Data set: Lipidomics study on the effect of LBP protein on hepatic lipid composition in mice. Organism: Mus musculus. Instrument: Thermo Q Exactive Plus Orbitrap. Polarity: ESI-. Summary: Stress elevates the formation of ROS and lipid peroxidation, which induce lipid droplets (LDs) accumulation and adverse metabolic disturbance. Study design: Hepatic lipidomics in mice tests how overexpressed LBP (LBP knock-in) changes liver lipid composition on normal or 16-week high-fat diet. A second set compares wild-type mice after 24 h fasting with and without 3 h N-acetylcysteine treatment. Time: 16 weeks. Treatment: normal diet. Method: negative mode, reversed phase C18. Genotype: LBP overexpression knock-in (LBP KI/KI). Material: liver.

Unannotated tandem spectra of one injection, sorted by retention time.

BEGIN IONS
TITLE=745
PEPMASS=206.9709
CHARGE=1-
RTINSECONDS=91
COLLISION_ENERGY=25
206.9710 52
162.9810 100
161.0437 6
138.9995 7
121.0279 6
118.9913 18
END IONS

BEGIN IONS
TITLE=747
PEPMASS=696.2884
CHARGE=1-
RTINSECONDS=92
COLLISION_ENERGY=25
552.3066 64
327.2302 75
296.7904 11
283.2416 26
281.8576 12
242.1335 11
199.9818 11
144.8944 12
128.9579 100
END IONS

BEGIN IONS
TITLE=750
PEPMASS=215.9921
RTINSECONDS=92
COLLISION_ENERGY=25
215.9916 100
148.0413 1
144.0072 2
104.0336 6
89.0227 2
END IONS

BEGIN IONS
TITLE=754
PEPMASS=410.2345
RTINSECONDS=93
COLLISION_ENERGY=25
410.2348 100
382.2031 2
323.8493 2
241.9576 3
222.2128 2
180.0574 2
169.1383 2
END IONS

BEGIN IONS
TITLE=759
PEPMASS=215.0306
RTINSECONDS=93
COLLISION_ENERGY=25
215.1260 1
215.0566 1
215.0466 1
215.0079 100
214.9585 1
END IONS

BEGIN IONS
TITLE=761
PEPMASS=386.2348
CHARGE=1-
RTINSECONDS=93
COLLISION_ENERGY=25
386.2347 100
301.5423 1
233.9896 1
227.0445 2
96.5566 1
END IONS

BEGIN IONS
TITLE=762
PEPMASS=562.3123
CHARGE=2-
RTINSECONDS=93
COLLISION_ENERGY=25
1094.9872 5
871.0544 4
820.5023 5
502.2903 100
277.2154 100
224.0669 4
168.0372 3
140.6020 4
98.4107 3
98.2618 4
END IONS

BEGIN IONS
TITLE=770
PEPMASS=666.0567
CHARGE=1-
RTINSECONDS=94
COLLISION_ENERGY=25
666.0560 100
514.2836 7
347.0857 4
230.7649 4
174.9552 4
146.0443 8
END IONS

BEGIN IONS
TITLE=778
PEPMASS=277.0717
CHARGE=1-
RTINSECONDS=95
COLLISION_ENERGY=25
277.0720 100
230.0814 3
221.9547 3
217.0508 12
212.1885 3
212.0712 3
208.9508 7
187.0399 31
174.9542 4
165.0389 13
157.0298 9
89.0229 4
END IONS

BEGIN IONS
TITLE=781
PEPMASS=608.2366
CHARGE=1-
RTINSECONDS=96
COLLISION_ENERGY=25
524.2757 65
447.1610 40
425.4964 31
327.2312 100
283.2439 58
277.8141 27
208.9123 26
196.0370 85
164.9245 29
152.9948 28
142.0946 26
117.0072 24
113.9194 25
89.0228 44
END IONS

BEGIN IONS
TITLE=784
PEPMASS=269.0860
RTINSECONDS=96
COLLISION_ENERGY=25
200.9694 2
119.0331 2
89.0227 100
END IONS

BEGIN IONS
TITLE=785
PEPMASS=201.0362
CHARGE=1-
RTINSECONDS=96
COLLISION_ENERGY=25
201.0365 11
183.1010 2
139.1107 5
89.0227 100
END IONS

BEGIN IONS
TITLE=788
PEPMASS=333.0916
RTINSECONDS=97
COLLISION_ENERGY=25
276.8226 3
265.1465 13
250.1187 3
248.8984 10
243.0604 36
200.0550 5
198.9686 3
195.8636 4
180.9107 7
112.9836 31
110.9327 5
96.0719 3
89.0227 100
END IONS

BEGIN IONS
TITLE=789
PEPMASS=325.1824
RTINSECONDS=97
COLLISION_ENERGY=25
325.1812 100
307.1895 3
295.2552 2
267.0695 2
230.8384 3
188.9462 3
172.9378 2
157.0100 2
155.8384 2
144.9568 2
110.9406 2
89.0222 4
88.0843 2
END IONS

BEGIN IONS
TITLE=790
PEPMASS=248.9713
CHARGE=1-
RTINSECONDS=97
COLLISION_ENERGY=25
248.9714 100
180.9103 9
151.0243 3
112.9838 25
89.9341 1
END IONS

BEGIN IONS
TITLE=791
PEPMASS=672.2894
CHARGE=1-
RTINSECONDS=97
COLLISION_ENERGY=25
528.3029 64
445.6785 15
386.3598 17
370.7892 14
303.2308 100
249.9268 15
128.9578 100
100.8680 14
END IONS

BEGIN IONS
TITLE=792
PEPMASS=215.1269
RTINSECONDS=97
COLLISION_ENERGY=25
215.1263 1
215.0573 1
215.0468 1
215.0079 100
214.9593 1
END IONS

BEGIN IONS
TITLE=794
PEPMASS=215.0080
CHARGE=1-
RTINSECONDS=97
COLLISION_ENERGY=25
215.1271 1
215.0574 1
215.0469 1
215.0079 100
214.9595 1
END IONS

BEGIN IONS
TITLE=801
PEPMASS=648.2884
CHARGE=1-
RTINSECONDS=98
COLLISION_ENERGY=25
504.3061 57
411.3144 45
279.2318 100
266.1114 41
128.9582 96
END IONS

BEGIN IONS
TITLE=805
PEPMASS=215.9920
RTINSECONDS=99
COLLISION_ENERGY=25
215.9916 100
148.0419 1
144.0072 2
104.0336 5
89.0224 2
END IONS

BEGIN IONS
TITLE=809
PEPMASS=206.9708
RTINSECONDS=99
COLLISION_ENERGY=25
206.9711 45
162.9810 100
161.0438 4
138.9994 4
121.0274 3
118.9913 14
END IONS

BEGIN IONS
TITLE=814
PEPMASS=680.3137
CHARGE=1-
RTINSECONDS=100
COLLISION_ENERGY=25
620.2826 8
303.2307 13
282.0208 6
123.0913 6
112.9839 100
END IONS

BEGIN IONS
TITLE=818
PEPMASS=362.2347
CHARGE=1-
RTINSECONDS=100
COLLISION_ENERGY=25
362.2347 100
294.0365 1
226.8694 1
174.9547 1
121.1597 1
118.0495 1
86.0371 1
END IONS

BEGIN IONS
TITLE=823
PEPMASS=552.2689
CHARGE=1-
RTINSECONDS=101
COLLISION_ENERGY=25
327.2309 100
283.2414 50
242.0781 9
229.1947 7
229.0932 2
224.0677 17
177.1636 3
168.0423 3
78.9578 3
END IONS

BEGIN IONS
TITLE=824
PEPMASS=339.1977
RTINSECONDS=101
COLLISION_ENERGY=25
339.1979 100
295.2228 2
243.2825 1
186.9270 2
103.9091 1
END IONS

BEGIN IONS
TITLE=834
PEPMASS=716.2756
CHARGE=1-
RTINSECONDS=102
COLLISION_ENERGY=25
711.1127 6
560.2938 6
554.9310 6
504.3105 7
298.1060 5
279.2294 11
180.0215 5
114.0187 5
112.9838 100
110.9350 5
END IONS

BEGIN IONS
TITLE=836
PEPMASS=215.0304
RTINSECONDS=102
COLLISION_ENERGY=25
215.1270 1
215.0562 1
215.0467 1
215.0079 100
214.9587 1
END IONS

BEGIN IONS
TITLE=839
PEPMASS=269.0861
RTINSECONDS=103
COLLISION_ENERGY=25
225.2200 3
200.9691 2
89.0227 100
END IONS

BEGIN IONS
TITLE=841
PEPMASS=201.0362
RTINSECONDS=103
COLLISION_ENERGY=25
201.0362 10
183.1009 4
157.0853 3
139.1112 6
89.0227 100
END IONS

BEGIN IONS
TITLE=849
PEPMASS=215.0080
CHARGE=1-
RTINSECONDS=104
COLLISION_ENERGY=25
215.1269 1
215.0559 1
215.0079 100
214.9589 1
END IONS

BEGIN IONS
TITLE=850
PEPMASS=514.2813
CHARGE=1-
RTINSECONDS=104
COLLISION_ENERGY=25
514.2808 100
303.2315 1
174.9535 1
END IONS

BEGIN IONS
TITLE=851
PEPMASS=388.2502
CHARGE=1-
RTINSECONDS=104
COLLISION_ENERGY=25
388.2502 100
236.0131 2
231.0000 1
152.8429 1
144.8820 1
97.0665 1
97.0601 1
85.9500 1
END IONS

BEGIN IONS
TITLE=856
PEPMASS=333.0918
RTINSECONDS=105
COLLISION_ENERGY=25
291.1573 6
265.1440 24
248.8973 9
243.0601 28
180.9110 9
112.9837 37
89.0227 100
END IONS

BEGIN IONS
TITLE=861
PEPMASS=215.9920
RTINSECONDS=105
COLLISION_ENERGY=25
215.9916 100
148.0424 1
144.0071 2
104.0335 3
89.0226 1
END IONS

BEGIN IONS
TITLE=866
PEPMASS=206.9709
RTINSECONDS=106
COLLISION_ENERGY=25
206.9710 51
162.9810 100
161.0442 4
138.9998 3
121.0276 3
118.9912 16
END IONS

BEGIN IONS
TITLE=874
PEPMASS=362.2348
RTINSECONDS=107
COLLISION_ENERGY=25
362.2348 100
192.1771 1
187.9177 1
184.8886 1
174.9543 1
110.9314 1
END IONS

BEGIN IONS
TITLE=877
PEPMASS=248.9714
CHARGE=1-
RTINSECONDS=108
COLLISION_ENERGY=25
248.9714 100
203.0124 1
180.9103 16
151.0250 1
118.9653 1
112.9838 33
END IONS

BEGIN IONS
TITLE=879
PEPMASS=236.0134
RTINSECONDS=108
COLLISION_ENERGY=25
236.0138 30
226.6907 7
226.6683 2
217.9294 6
190.9270 3
168.0259 100
165.1758 2
124.0056 78
110.9246 3
103.9188 12
89.3037 2
89.0231 3
87.9235 4
END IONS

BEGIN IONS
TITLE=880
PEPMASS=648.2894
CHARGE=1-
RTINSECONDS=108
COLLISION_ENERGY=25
601.1194 25
504.3041 53
279.2320 45
202.9126 23
167.8759 22
130.1638 28
128.9580 100
88.8941 23
END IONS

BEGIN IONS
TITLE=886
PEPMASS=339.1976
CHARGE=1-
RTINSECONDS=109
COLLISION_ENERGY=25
339.1979 100
254.9164 3
214.8739 2
186.9282 5
90.9679 2
END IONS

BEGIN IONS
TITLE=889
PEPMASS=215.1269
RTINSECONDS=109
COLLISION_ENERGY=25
215.1257 1
215.0569 1
215.0470 1
215.0079 100
214.9693 1
END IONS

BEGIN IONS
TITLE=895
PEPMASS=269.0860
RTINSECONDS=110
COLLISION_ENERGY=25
225.2196 3
201.1338 2
200.9698 6
89.0227 100
END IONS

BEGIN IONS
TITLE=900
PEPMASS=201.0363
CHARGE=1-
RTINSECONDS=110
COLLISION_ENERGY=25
201.0375 10
183.1008 5
157.0849 4
139.1110 10
139.0751 2
89.0227 100
END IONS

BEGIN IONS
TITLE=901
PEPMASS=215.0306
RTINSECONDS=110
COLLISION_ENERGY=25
215.1257 1
215.0564 1
215.0469 1
215.0079 100
214.9584 1
END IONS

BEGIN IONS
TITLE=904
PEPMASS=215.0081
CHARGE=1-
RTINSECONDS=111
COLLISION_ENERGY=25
215.1272 1
215.0562 1
215.0078 100
214.9687 1
214.9588 1
END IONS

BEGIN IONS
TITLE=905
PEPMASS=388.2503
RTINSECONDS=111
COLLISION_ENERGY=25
388.2504 100
286.3184 1
236.0134 5
223.1341 1
159.0146 1
103.0955 1
97.0606 1
76.9226 1
END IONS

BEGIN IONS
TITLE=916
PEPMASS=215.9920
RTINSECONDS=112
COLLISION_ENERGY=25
215.9916 100
144.0071 3
104.0336 2
89.0226 1
END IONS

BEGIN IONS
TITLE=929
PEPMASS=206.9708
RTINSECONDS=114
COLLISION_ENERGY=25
206.9711 50
162.9810 100
161.0439 4
138.9991 6
121.0278 3
118.9913 16
END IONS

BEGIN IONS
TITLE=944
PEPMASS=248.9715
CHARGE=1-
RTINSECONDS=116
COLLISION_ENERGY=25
248.9714 100
205.9919 1
198.9211 1
181.0246 1
180.9104 26
151.0243 2
136.9083 2
112.9838 39
END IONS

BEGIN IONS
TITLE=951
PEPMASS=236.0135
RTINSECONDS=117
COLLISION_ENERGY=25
236.0137 27
217.9293 6
190.9258 3
168.0259 100
151.0243 3
146.9371 3
124.0055 43
103.9184 10
END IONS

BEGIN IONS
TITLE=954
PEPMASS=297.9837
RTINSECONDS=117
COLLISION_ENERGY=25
297.9857 5
277.8894 2
229.9965 100
202.0020 3
185.9617 3
124.0058 3
END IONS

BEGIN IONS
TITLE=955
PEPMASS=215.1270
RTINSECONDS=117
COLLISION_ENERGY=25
215.1259 1
215.0574 1
215.0467 1
215.0079 100
214.9594 1
END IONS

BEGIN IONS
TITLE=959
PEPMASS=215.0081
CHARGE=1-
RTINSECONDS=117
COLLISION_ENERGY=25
215.0563 1
215.0079 100
214.9589 1
END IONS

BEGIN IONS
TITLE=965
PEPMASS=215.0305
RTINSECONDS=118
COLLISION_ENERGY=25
215.1257 1
215.0558 1
215.0468 1
215.0079 100
214.9583 1
END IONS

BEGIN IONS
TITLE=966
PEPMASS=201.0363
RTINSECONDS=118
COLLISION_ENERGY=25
201.0371 9
183.1005 7
183.0649 2
157.0850 5
139.1111 10
112.9382 2
89.0227 100
END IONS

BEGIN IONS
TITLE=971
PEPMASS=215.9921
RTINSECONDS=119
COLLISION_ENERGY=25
215.9917 100
172.0031 1
148.0418 1
144.0070 2
104.0336 3
89.0228 1
END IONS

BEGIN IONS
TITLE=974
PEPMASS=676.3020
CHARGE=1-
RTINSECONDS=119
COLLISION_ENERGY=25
480.3078 4
255.2319 2
180.9715 8
112.9839 100
96.9586 3
END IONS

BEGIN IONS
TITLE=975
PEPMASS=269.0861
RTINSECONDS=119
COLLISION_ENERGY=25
225.2198 5
225.1469 3
200.9709 4
200.9514 4
172.2118 3
89.0227 100
END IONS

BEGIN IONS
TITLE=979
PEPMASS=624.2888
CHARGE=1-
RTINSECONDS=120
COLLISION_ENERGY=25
480.3046 85
475.7479 21
409.7238 22
255.2310 46
128.9580 100
86.0418 19
75.0709 20
END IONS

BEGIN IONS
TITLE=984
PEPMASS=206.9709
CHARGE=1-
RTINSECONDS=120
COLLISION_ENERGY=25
206.9710 46
162.9810 100
161.0436 2
138.9994 3
118.9912 15
END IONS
